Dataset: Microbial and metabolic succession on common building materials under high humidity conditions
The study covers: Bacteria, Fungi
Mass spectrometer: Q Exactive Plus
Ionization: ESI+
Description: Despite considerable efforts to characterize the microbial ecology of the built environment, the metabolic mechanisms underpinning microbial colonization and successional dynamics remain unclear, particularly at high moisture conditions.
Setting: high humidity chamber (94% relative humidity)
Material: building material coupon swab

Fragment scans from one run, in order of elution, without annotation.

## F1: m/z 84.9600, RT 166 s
mz = [84.960, 67.055, 56.965]
ab = [36.5, 26.8, 100.0]

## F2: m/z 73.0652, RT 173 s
mz = [73.065, 66.184, 56.966, 56.050, 55.055, 50.487]
ab = [100.0, 7.4, 13.4, 16.9, 23.7, 6.8]

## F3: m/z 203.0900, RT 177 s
mz = [175.032, 157.049]
ab = [100.0, 68.6]

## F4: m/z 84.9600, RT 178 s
mz = [84.960, 67.055, 67.017, 57.034, 56.965]
ab = [33.8, 14.3, 11.7, 11.3, 100.0]

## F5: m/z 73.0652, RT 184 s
mz = [73.065, 63.787, 57.667, 56.965, 56.050, 55.055]
ab = [100.0, 6.8, 6.6, 13.9, 18.8, 43.9]

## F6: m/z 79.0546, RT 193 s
mz = [79.055, 74.228, 63.998, 63.891, 61.011, 56.965, 52.403]
ab = [15.1, 9.2, 80.0, 7.0, 20.8, 100.0, 8.1]

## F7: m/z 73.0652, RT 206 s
mz = [73.065, 66.987, 65.970, 56.339, 55.055]
ab = [100.0, 18.1, 17.9, 19.3, 27.3]

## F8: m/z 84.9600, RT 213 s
mz = [84.960, 67.055, 67.017, 57.034, 56.965]
ab = [28.1, 12.3, 6.1, 5.5, 100.0]

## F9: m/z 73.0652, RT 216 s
mz = [73.065, 67.080, 66.140, 65.012, 60.265, 56.965, 56.050, 55.055]
ab = [100.0, 9.4, 10.3, 9.1, 11.1, 9.3, 13.6, 24.0]

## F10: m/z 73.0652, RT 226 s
mz = [73.065, 59.485, 56.965, 56.050, 55.055]
ab = [100.0, 10.3, 11.4, 17.5, 29.9]

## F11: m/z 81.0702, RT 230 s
mz = [81.070, 79.055, 70.901, 69.966, 53.039]
ab = [100.0, 61.0, 3.5, 3.8, 4.4]

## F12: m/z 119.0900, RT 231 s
mz = [102.013, 97.008, 92.058, 91.054, 90.948, 78.997, 73.029, 72.938, 63.010, 60.987, 58.066, 57.070, 56.965, 56.943, 54.980]
ab = [35.7, 25.0, 2.8, 100.0, 25.0, 36.0, 2.9, 28.1, 2.3, 2.7, 2.1, 3.7, 3.1, 5.1, 2.4]
